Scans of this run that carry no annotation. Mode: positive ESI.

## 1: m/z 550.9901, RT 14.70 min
188.1780 [4],
296.2269 [11],
297.1778 [2],
298.3578 [100],
299.3022 [16],
466.3969 [2],
491.3528 [3],
532.3971 [3]

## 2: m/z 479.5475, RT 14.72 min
152.0530 [7],
197.0598 [100],
197.9765 [16],
239.1420 [10],
270.2096 [7],
301.1155 [5],
306.2405 [6],
316.1923 [5],
319.2406 [5],
336.1282 [10],
336.9303 [9],
337.1316 [6],
338.1469 [8],
352.2031 [6],
355.1337 [5],
376.1580 [6],
391.4083 [7],
406.2093 [5],
429.3967 [4],
431.3969 [6],
433.2639 [6],
435.2889 [11],
438.2514 [7],
449.3657 [12],
450.2819 [9],
456.9577 [6],
457.7743 [4],
458.6819 [10],
459.3068 [6],
459.5566 [6],
459.7937 [8],
460.2496 [5],
461.3036 [39],
461.7715 [4],
462.0442 [5],
470.3344 [5]

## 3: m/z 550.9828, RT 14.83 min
199.0958 [3],
265.0209 [2],
283.1640 [7],
296.3137 [6],
297.2790 [4],
298.2887 [65],
299.3570 [15],
300.3649 [3],
341.0089 [4],
385.2595 [6],
465.1635 [5],
491.3984 [4],
492.3949 [2],
505.2074 [4],
532.1982 [3],
534.4041 [3],
534.7855 [6],
535.3558 [100]

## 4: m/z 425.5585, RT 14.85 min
135.1028 [7],
137.0748 [4],
147.1352 [6],
149.0768 [5],
159.1409 [9],
161.1237 [5],
163.1782 [7],
177.1201 [9],
187.0760 [11],
189.1290 [7],
191.0951 [10],
199.0705 [4],
201.1852 [10],
203.1707 [11],
213.1716 [6],
217.0982 [13],
227.1946 [16],
229.1095 [20],
230.2222 [4],
231.1648 [16],
245.1146 [9],
255.1587 [5],
257.1565 [22],
269.0962 [5],
271.1760 [9],
275.1108 [4],
283.1647 [8],
285.2318 [17],
289.2565 [5],
297.1641 [6],
301.2185 [19],
351.2366 [4],
365.1245 [5],
383.2452 [5],
407.2862 [100],
408.3481 [30]

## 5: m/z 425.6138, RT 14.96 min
121.1352 [6],
159.1386 [7],
163.1391 [7],
187.1177 [7],
189.0959 [8],
193.2043 [6],
198.9832 [7],
201.1220 [8],
214.1725 [8],
215.0852 [8],
217.1176 [5],
227.2019 [12],
229.1810 [11],
231.1293 [12],
245.0741 [11],
247.1257 [9],
265.1222 [10],
271.1188 [8],
281.1010 [7],
283.1171 [15],
285.2173 [8],
287.2362 [8],
327.1902 [19],
329.2145 [7],
337.2036 [9],
355.2654 [8],
365.1591 [8],
367.3449 [9],
389.2604 [11],
392.2299 [7],
393.2872 [10],
406.2768 [9],
407.2425 [100],
408.2263 [24],
408.4303 [7],
409.1690 [11]

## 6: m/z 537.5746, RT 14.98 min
197.1380 [12],
213.0408 [5],
255.0892 [100],
256.1045 [14],
335.1162 [2],
399.4597 [2],
491.3018 [7],
492.3229 [3],
497.2331 [6],
520.2570 [3]

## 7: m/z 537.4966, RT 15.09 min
194.9622 [4],
196.9983 [11],
198.0065 [3],
213.0296 [3],
215.0952 [6],
253.0530 [3],
255.1160 [100],
256.1029 [22],
257.2094 [3],
261.0606 [6],
264.9594 [5],
299.2428 [2],
311.1780 [3],
321.3029 [2],
337.2092 [2],
342.2419 [2],
390.0216 [2],
401.2434 [6],
407.1469 [2],
423.2811 [5],
442.0605 [3],
449.3029 [3],
455.5016 [4],
455.8676 [5],
471.1467 [2],
472.3967 [3],
491.3760 [13],
492.3229 [7],
495.6723 [3],
497.1848 [13],
504.4279 [2],
515.4583 [3],
518.4017 [3],
519.2052 [4],
520.4667 [2],
521.2209 [3]

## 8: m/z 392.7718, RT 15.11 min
149.0172 [15],
161.0526 [5],
171.0609 [12],
173.0665 [46],
174.0529 [14],
187.1416 [7],
195.0267 [11],
199.1159 [6],
211.1233 [13],
223.1364 [5],
223.9609 [5],
225.0993 [10],
235.1028 [6],
237.1162 [10],
238.0749 [5],
249.1151 [9],
251.0939 [9],
252.1058 [6],
265.1029 [100],
266.0955 [67],
267.1132 [63],
268.1076 [15],
269.1226 [11],
279.1280 [9],
303.3569 [5],
307.1790 [13],
309.1281 [12],
320.1464 [4],
321.1724 [7],
323.1848 [8],
335.1904 [6],
374.3395 [4],
374.9788 [6],
375.2163 [6],
376.2294 [5],
377.1673 [5]

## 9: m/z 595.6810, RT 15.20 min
213.1145 [4],
255.1019 [30],
256.1423 [3],
271.1345 [12],
272.0516 [2],
313.1461 [100],
314.1296 [16],
315.1998 [3]

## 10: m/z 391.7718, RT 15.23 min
145.0622 [12],
148.9991 [69],
151.1212 [18],
167.0708 [28],
171.1217 [20],
173.0654 [31],
183.1573 [13],
195.1296 [15],
199.0996 [16],
213.0607 [37],
223.1069 [25],
225.0787 [18],
227.0721 [12],
237.0882 [17],
239.0636 [12],
247.0562 [14],
249.0348 [14],
253.0913 [15],
263.0870 [13],
265.1068 [100],
266.1318 [74],
267.1225 [75],
268.1384 [67],
269.1008 [16],
278.9397 [43],
279.1204 [23],
281.0212 [18],
305.1509 [12],
307.1884 [20],
321.2194 [35],
323.2404 [12],
335.1663 [23],
337.2305 [12],
347.1172 [20],
373.2317 [42],
375.2553 [94]

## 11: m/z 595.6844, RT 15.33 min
213.0829 [4],
255.1181 [27],
256.1285 [3],
271.0807 [20],
272.0503 [4],
313.1488 [100],
314.2055 [14],
315.2790 [2],
509.0368 [3]

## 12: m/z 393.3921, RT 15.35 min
134.0758 [8],
137.1289 [5],
143.0846 [2],
145.0997 [6],
155.0205 [2],
157.1539 [2],
169.1586 [3],
171.0796 [17],
173.0580 [100],
174.0863 [15],
183.0694 [2],
185.1103 [4],
187.0865 [4],
195.0837 [5],
197.1016 [5],
199.0821 [7],
207.1124 [4],
209.0867 [5],
211.1056 [4],
213.0415 [21],
214.1004 [3],
223.0856 [4],
225.0653 [5],
227.0786 [7],
235.0976 [3],
239.1127 [5],
249.0945 [7],
251.1549 [5],
253.0867 [3],
267.0835 [13],
268.1398 [4],
291.2245 [2],
305.1483 [4],
322.2529 [2],
323.2005 [4],
375.2220 [7]

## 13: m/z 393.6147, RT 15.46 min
171.0903 [3],
173.0909 [3],
199.1365 [7],
201.1374 [2],
209.0307 [2],
211.1386 [9],
212.1523 [2],
213.0849 [3],
225.1306 [4],
227.0781 [3],
239.1300 [2],
241.1784 [2],
249.1283 [5],
251.1686 [7],
252.1564 [3],
253.1329 [2],
265.1159 [2],
267.1439 [22],
268.1157 [100],
269.1183 [41],
270.1315 [7],
283.2346 [4],
291.2194 [4],
309.1469 [6],
335.2077 [13],
336.2115 [2],
375.2447 [4]

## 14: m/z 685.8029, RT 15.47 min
394.3346 [21],
405.1158 [75],
446.4861 [5],
515.1827 [28],
515.3345 [8],
515.5574 [46],
561.3657 [79],
621.3972 [59],
664.8068 [100],
665.2041 [7],
667.4909 [21]

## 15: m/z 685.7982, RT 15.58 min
286.3333 [15],
286.9902 [38],
300.2087 [7],
303.2097 [10],
331.1451 [9],
339.2095 [51],
354.8344 [59],
395.2991 [3],
403.2609 [11],
409.2399 [14],
447.7085 [8],
456.4910 [20],
492.3344 [30],
515.1035 [23],
515.4171 [4],
527.2047 [9],
561.2413 [100],
568.4002 [52],
571.2706 [14],
585.3963 [14],
615.3349 [33],
616.5841 [23],
617.5387 [54],
618.3030 [36],
635.4396 [10],
639.1481 [51],
640.1558 [28],
640.3405 [32],
641.2670 [4],
660.7718 [67],
668.3973 [47],
675.3955 [23],
680.3347 [15]

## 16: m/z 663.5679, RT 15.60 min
495.2248 [32],
496.2345 [17],
497.1639 [3],
551.2689 [90],
551.7648 [2],
552.2213 [31],
553.2194 [5],
607.2820 [100],
608.2766 [30]

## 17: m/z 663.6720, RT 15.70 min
336.1039 [3],
495.2435 [31],
496.2359 [18],
497.1830 [4],
551.2477 [87],
551.6661 [3],
552.2478 [38],
553.2214 [5],
607.2694 [100],
607.7537 [2],
608.2574 [29],
609.3007 [2]

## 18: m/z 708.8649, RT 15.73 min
551.2927 [3],
552.2924 [4],
607.3145 [34],
608.2773 [20],
609.3129 [4],
663.3740 [100],
663.7673 [2],
664.3203 [38],
665.3535 [6]

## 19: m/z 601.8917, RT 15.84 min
232.9905 [2],
255.2325 [2],
283.0505 [3],
309.1783 [2],
317.1612 [61],
318.0777 [9],
324.1434 [4],
349.1127 [100],
350.1109 [16],
372.1780 [4],
382.2738 [3],
385.0765 [2],
388.1467 [2],
405.0532 [2],
415.0622 [3],
415.2200 [4],
416.2416 [2],
429.1989 [6],
437.1205 [3],
448.3343 [5],
459.2721 [5],
468.2099 [3],
533.4925 [3],
534.2183 [4],
545.3639 [8],
546.4351 [2],
551.3932 [4],
582.3501 [3],
583.3474 [6],
600.2126 [4]

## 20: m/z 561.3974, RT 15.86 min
183.0085 [16],
185.0602 [100],
186.1914 [11],
195.1555 [20],
203.0196 [14],
265.0532 [12],
267.2101 [72],
268.0597 [11],
301.0712 [15],
312.2244 [11],
317.0220 [13],
323.1284 [11],
325.1737 [86],
326.2407 [12],
347.0587 [20],
378.1900 [12],
392.4474 [13],
393.0779 [27],
408.2880 [17],
436.2858 [23],
488.3662 [11],
493.2055 [18],
501.0999 [18],
517.1111 [15],
517.3991 [25],
519.0557 [15],
529.2739 [12],
530.2411 [11],
541.4156 [15],
542.2881 [26],
543.0447 [25],
543.3452 [18],
544.1740 [29],
544.5746 [15],
545.2454 [18],
559.3216 [17]

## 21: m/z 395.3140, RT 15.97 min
149.0479 [7],
157.0603 [6],
173.1241 [12],
177.1231 [8],
183.0875 [10],
185.0938 [6],
197.1466 [8],
201.1045 [6],
211.1536 [9],
213.0936 [6],
215.0994 [14],
219.2245 [6],
225.1108 [6],
227.0982 [11],
229.1147 [10],
237.0819 [7],
241.0850 [9],
251.0915 [26],
253.1827 [9],
254.1222 [7],
255.1506 [12],
268.1267 [15],
269.1628 [100],
270.1381 [23],
271.1740 [17],
283.2269 [7],
293.1848 [23],
297.1493 [14],
299.1727 [6],
307.2009 [7],
311.2205 [60],
325.2069 [10],
335.2247 [9],
337.2537 [17],
377.2485 [59],
378.2850 [19]

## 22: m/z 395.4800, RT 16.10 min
163.1137 [5],
171.0748 [7],
173.1092 [7],
177.0750 [10],
183.0948 [6],
185.1036 [6],
187.1447 [5],
201.0772 [6],
215.0969 [10],
217.1217 [6],
225.1137 [8],
227.1291 [11],
229.0702 [10],
237.1103 [6],
241.0782 [11],
243.1659 [9],
251.1223 [19],
252.0943 [5],
253.1346 [13],
255.1303 [8],
265.1530 [7],
268.0970 [14],
269.1335 [100],
270.1402 [16],
271.1974 [16],
283.1938 [10],
293.1667 [19],
297.1177 [5],
307.1484 [6],
311.1707 [48],
312.2124 [13],
321.2137 [6],
325.2368 [17],
337.2014 [11],
377.2823 [58],
378.3122 [15]

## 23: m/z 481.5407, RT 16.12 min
177.0133 [5],
239.0946 [26],
240.0562 [6],
243.8777 [9],
244.8353 [7],
279.0530 [5],
282.2625 [5],
283.1040 [67],
284.0761 [8],
325.2131 [21],
337.0475 [6],
344.9907 [5],
350.1674 [9],
355.1653 [100],
356.1190 [16],
356.3959 [5],
368.2609 [8],
408.2573 [6],
421.2767 [7],
434.1174 [4],
434.8391 [7],
435.1758 [12],
435.3798 [5],
436.1524 [8],
445.3185 [5],
453.1471 [5],
453.4277 [7],
454.1667 [6],
456.3676 [4],
458.8305 [9],
462.3116 [6],
463.2142 [7],
464.2648 [14],
464.5207 [6],
465.3862 [27],
471.1781 [6]

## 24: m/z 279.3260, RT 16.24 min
105.0645 [9],
109.1116 [4],
114.9960 [11],
119.1114 [12],
121.1150 [26],
121.9591 [5],
134.9835 [12],
135.1676 [4],
139.0479 [4],
145.0246 [6],
148.9853 [24],
149.0647 [4],
149.9521 [4],
159.1472 [9],
163.0575 [6],
163.9906 [10],
167.0370 [9],
173.1348 [8],
177.0627 [29],
179.9987 [9],
181.0132 [20],
190.9973 [23],
201.1750 [8],
207.1349 [12],
208.0743 [100],
208.9997 [6],
211.1249 [4],
219.0883 [12],
233.2425 [4],
234.1157 [4],
247.1185 [16],
260.1157 [7],
261.2297 [5],
262.1782 [4],
263.1754 [4],
264.1153 [4]

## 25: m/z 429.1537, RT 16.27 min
146.9621 [4],
163.1919 [4],
215.2297 [5],
249.1238 [6],
258.1780 [8],
261.0333 [14],
267.1089 [7],
268.1461 [7],
271.1365 [12],
283.1632 [5],
288.1022 [5],
289.1155 [5],
311.2081 [20],
315.0234 [4],
324.3296 [6],
325.0751 [7],
326.8237 [4],
327.1849 [100],
328.1824 [14],
329.1772 [5],
339.1782 [5],
344.7411 [5],
349.1601 [5],
365.2331 [6],
380.1783 [3],
382.2362 [4],
382.8403 [3],
384.3281 [8],
391.1673 [4],
392.2972 [5],
396.8970 [7],
409.2679 [26],
410.2565 [13],
411.2200 [23],
412.2622 [8],
413.1877 [9]

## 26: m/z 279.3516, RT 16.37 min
107.1153 [17],
109.1215 [9],
121.1084 [14],
125.0950 [5],
131.0700 [6],
135.0954 [10],
145.1885 [7],
149.0277 [14],
153.0756 [4],
159.1261 [7],
163.0787 [8],
167.0149 [14],
169.0043 [10],
173.0632 [12],
176.9789 [21],
179.0284 [8],
180.0208 [15],
181.0549 [6],
191.1158 [19],
195.1153 [4],
204.9034 [6],
205.1369 [6],
207.1118 [12],
208.0747 [100],
209.1200 [10],
210.2055 [5],
216.9796 [6],
219.0875 [5],
233.8032 [4],
234.1233 [7],
242.1258 [4],
246.9906 [9],
249.0497 [9],
260.1438 [6],
261.0850 [6],
264.0236 [8]

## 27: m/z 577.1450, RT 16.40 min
171.1157 [3],
183.1467 [3],
185.1144 [4],
237.1126 [10],
253.1098 [16],
265.2155 [8],
281.2722 [3],
295.1326 [46],
296.1472 [15],
301.2139 [4],
323.3530 [5],
381.3580 [3],
393.1795 [13],
394.1075 [8],
405.1888 [14],
421.2710 [4],
426.2416 [3],
426.8968 [3],
459.2094 [4],
466.9079 [5],
483.3075 [4],
503.5537 [3],
519.6785 [4],
530.5219 [7],
535.3430 [84],
536.2689 [27],
537.2604 [4],
554.3655 [3],
557.1263 [3],
558.1664 [7],
558.9589 [5],
559.2939 [8],
559.6833 [3],
560.3594 [8],
561.3093 [4],
575.3157 [100]

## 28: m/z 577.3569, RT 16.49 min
237.0596 [12],
239.1146 [6],
245.0408 [7],
253.0704 [12],
263.2737 [6],
264.1462 [7],
265.1624 [7],
271.1469 [5],
283.1793 [9],
295.1313 [50],
303.0533 [5],
329.2718 [5],
392.9761 [6],
393.1981 [15],
394.1208 [8],
405.1172 [13],
407.2718 [7],
408.1782 [5],
447.2805 [5],
448.2406 [5],
449.2094 [9],
464.4910 [5],
496.9278 [5],
533.4607 [6],
535.2938 [73],
535.5022 [12],
536.3986 [36],
545.3085 [6],
551.3969 [6],
554.0846 [6],
556.6160 [6],
558.2498 [8],
558.5170 [17],
559.2997 [11],
560.2616 [13],
575.3057 [100]

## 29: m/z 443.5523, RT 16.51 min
135.0842 [24],
174.9695 [43],
218.9943 [23],
235.1308 [44],
255.0843 [20],
261.0706 [100],
262.0243 [32],
275.3067 [30],
295.0493 [23],
300.8763 [33],
311.2092 [22],
316.1023 [20],
318.1954 [27],
337.0631 [20],
342.8765 [25],
344.0916 [21],
345.2015 [22],
369.9594 [25],
371.2205 [18],
377.1782 [18],
387.2718 [25],
389.1302 [23],
393.2836 [21],
397.0338 [22],
397.2744 [29],
399.0867 [21],
400.1667 [26],
402.9092 [19],
424.2756 [23],
425.0076 [48],
425.2428 [49],
426.1422 [46],
426.4894 [19],
427.2140 [52],
428.1520 [30],
435.2744 [21]

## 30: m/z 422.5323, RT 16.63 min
133.0894 [2],
134.0804 [57],
135.1412 [7],
148.0684 [16],
182.0288 [2],
190.2014 [3],
195.0849 [20],
196.0704 [3],
239.0760 [3],
252.1078 [4],
274.2701 [3],
281.1716 [2],
294.1847 [2],
296.2393 [16],
297.2169 [3],
308.1433 [3],
322.2106 [10],
323.2782 [3],
324.2784 [3],
336.2069 [100],
337.2217 [48],
338.2331 [10],
350.2911 [17],
351.1832 [3],
352.2364 [2],
376.9467 [8],
377.2950 [5],
378.1389 [4],
405.1055 [6],
406.3979 [3]

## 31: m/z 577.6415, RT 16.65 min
192.1782 [27],
237.0042 [25],
243.0143 [23],
247.0958 [34],
263.1953 [40],
264.2096 [42],
265.2110 [38],
295.1416 [100],
314.2718 [26],
316.8983 [30],
321.0554 [24],
337.2961 [42],
340.2404 [26],
341.3343 [22],
351.3658 [43],
373.3990 [36],
405.1363 [94],
406.1601 [34],
424.4906 [22],
444.3655 [22],
451.3344 [22],
461.3036 [23],
487.3857 [27],
518.1669 [32],
521.4180 [23],
530.0206 [32],
530.2634 [23],
531.2417 [24],
532.1248 [23],
535.3738 [45],
536.3367 [51],
557.2406 [21],
558.1555 [37],
558.3131 [36],
558.5731 [22],
559.2937 [63]

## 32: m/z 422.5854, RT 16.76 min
120.0605 [2],
134.0857 [31],
135.1083 [3],
148.0779 [16],
195.0838 [8],
239.0602 [4],
296.2043 [7],
322.1973 [8],
323.2473 [5],
336.2083 [100],
337.1658 [37],
338.1972 [13],
350.2239 [8],
351.2349 [9],
377.2641 [2],
405.2559 [2]

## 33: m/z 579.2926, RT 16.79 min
247.1957 [39],
257.0699 [58],
265.2316 [100],
282.9332 [57],
296.9905 [56],
299.3342 [30],
309.1930 [44],
321.2405 [39],
338.2744 [27],
351.2263 [32],
352.3659 [45],
355.2097 [32],
366.8973 [47],
406.1772 [71],
411.0873 [36],
418.3348 [27],
444.8344 [30],
445.1509 [35],
453.9929 [41],
466.1468 [31],
469.1639 [31],
502.2717 [30],
518.4907 [31],
520.2228 [61],
529.3969 [32],
530.2460 [34],
533.2246 [73],
534.1428 [32],
534.9915 [33],
535.3212 [47],
536.0640 [27],
560.4626 [27],
561.3109 [75],
562.3484 [48],
577.0823 [30],
577.4560 [67]

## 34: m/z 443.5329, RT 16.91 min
186.9593 [20],
249.0747 [18],
261.0522 [100],
262.0959 [52],
263.3276 [20],
271.0048 [25],
283.1378 [32],
286.3029 [17],
299.1266 [16],
302.1140 [33],
302.8969 [14],
310.1472 [17],
318.0752 [35],
318.2525 [17],
341.2016 [18],
344.1302 [24],
369.8031 [14],
373.1470 [19],
374.0574 [15],
385.2314 [22],
388.1780 [23],
393.2404 [15],
396.2092 [16],
397.1475 [40],
399.1577 [52],
400.0301 [19],
409.0531 [17],
415.1478 [18],
418.8667 [31],
425.1251 [43],
425.5031 [40],
426.2772 [28],
427.0910 [33],
427.3673 [19],
430.1917 [18],
441.9907 [14]

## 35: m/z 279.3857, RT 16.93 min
105.0482 [5],
109.0824 [6],
115.0588 [10],
121.1561 [7],
123.0798 [12],
131.1161 [5],
133.0422 [9],
135.0637 [17],
137.0873 [7],
149.0586 [28],
150.0773 [11],
159.0499 [8],
161.1225 [6],
163.0821 [23],
167.0600 [15],
168.1115 [12],
169.1168 [10],
172.8349 [6],
173.1704 [9],
175.1693 [6],
177.0154 [21],
179.9405 [24],
180.9773 [6],
182.1922 [6],
187.1156 [6],
191.0570 [16],
192.9163 [7],
196.0219 [8],
204.9956 [14],
207.0667 [17],
208.0739 [100],
209.0686 [14],
219.1399 [6],
245.2622 [6],
263.1160 [7],
264.0606 [7]

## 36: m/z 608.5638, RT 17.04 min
192.8672 [9],
211.0219 [10],
213.0274 [8],
249.1991 [10],
253.0374 [13],
269.0120 [12],
274.8031 [11],
282.2722 [15],
284.8030 [14],
300.1782 [12],
310.2732 [9],
316.2717 [14],
325.0851 [12],
327.0843 [11],
327.4020 [13],
339.0347 [14],
339.1805 [11],
354.1497 [9],
354.9953 [45],
463.3936 [25],
467.3446 [12],
468.3656 [8],
479.1979 [9],
484.2922 [14],
519.5214 [56],
523.2717 [10],
525.3967 [8],
529.3400 [28],
547.3777 [100],
551.2092 [17],
571.4617 [10],
578.4298 [17],
581.2825 [16],
590.3606 [17],
591.2412 [21],
601.3658 [14]

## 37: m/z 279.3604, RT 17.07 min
104.9718 [5],
106.9881 [7],
109.1025 [7],
114.9731 [8],
117.0834 [5],
120.0216 [6],
123.0837 [14],
125.0219 [7],
131.1113 [7],
135.0933 [22],
137.0383 [9],
145.0816 [7],
147.9903 [5],
149.0362 [25],
151.0247 [10],
153.0433 [10],
163.0664 [10],
169.0312 [15],
172.9901 [9],
176.9886 [24],
177.9279 [7],
180.0476 [20],
180.9833 [20],
182.0578 [8],
186.9848 [4],
191.0754 [16],
201.1819 [12],
207.1145 [6],
208.0313 [100],
209.0199 [16],
209.1619 [6],
219.0782 [8],
238.2390 [5],
243.1781 [4],
247.1017 [6],
261.2053 [5]

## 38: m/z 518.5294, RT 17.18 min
265.1665 [9],
279.0493 [16],
280.0414 [18],
280.9963 [3],
292.0188 [8],
293.0407 [15],
294.0696 [7],
306.0746 [13],
307.0255 [7],
308.0482 [4],
318.0507 [11],
319.0477 [4],
320.0311 [3],
322.0451 [100],
323.0871 [17],
330.0609 [5],
332.0937 [3],
334.0623 [6],
335.0780 [7],
344.1091 [3],
345.1057 [2],
346.1264 [2],
348.0930 [3],
358.0849 [2],
473.2421 [3],
490.3403 [3],
498.2379 [2],
500.2881 [35],
501.2382 [11]

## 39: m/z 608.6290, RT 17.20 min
268.8278 [7],
341.1468 [17],
354.9756 [100],
371.0149 [7],
375.1805 [7],
391.0222 [13],
419.3344 [10],
462.0842 [7],
463.2607 [14],
465.2119 [10],
467.3840 [10],
478.2585 [7],
479.2939 [8],
495.1835 [8],
497.2092 [8],
504.3038 [11],
511.0219 [8],
516.2565 [6],
516.7413 [9],
519.4254 [34],
520.4908 [7],
547.6464 [11],
551.1439 [17],
575.1807 [10],
576.9285 [11],
577.3656 [14],
578.3792 [9],
589.3686 [11],
589.6556 [7],
590.2424 [6],
590.8344 [11],
591.3979 [21],
592.3508 [13],
593.1156 [9],
598.7502 [15],
600.8031 [13]

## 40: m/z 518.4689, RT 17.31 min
175.8655 [2],
265.1683 [25],
266.1725 [6],
269.9282 [3],
279.0492 [13],
280.0639 [26],
284.2562 [2],
292.1040 [7],
293.0521 [25],
294.0986 [12],
306.0700 [10],
307.0290 [6],
308.0251 [4],
318.0600 [10],
319.1219 [7],
321.0161 [4],
322.0419 [100],
323.0562 [17],
330.0701 [3],
331.0756 [3],
334.1195 [9],
335.0762 [6],
344.0581 [3],
344.9658 [3],
346.0665 [2],
358.0818 [3],
359.0360 [3],
372.0691 [2],
473.3163 [4],
474.2281 [2],
499.3954 [2],
500.2635 [31],
500.8083 [2],
501.1796 [9],
502.3186 [6]

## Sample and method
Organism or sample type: Fungi
MS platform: amaZon X
Preparation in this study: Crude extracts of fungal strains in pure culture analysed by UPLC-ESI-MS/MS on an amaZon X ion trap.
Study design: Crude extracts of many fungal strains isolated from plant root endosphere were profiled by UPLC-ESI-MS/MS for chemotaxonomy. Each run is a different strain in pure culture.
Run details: method: UPLC-ESI-MS/MS, amaZon X; setting: root endosphere isolate; material: crude extract of pure fungal culture
Data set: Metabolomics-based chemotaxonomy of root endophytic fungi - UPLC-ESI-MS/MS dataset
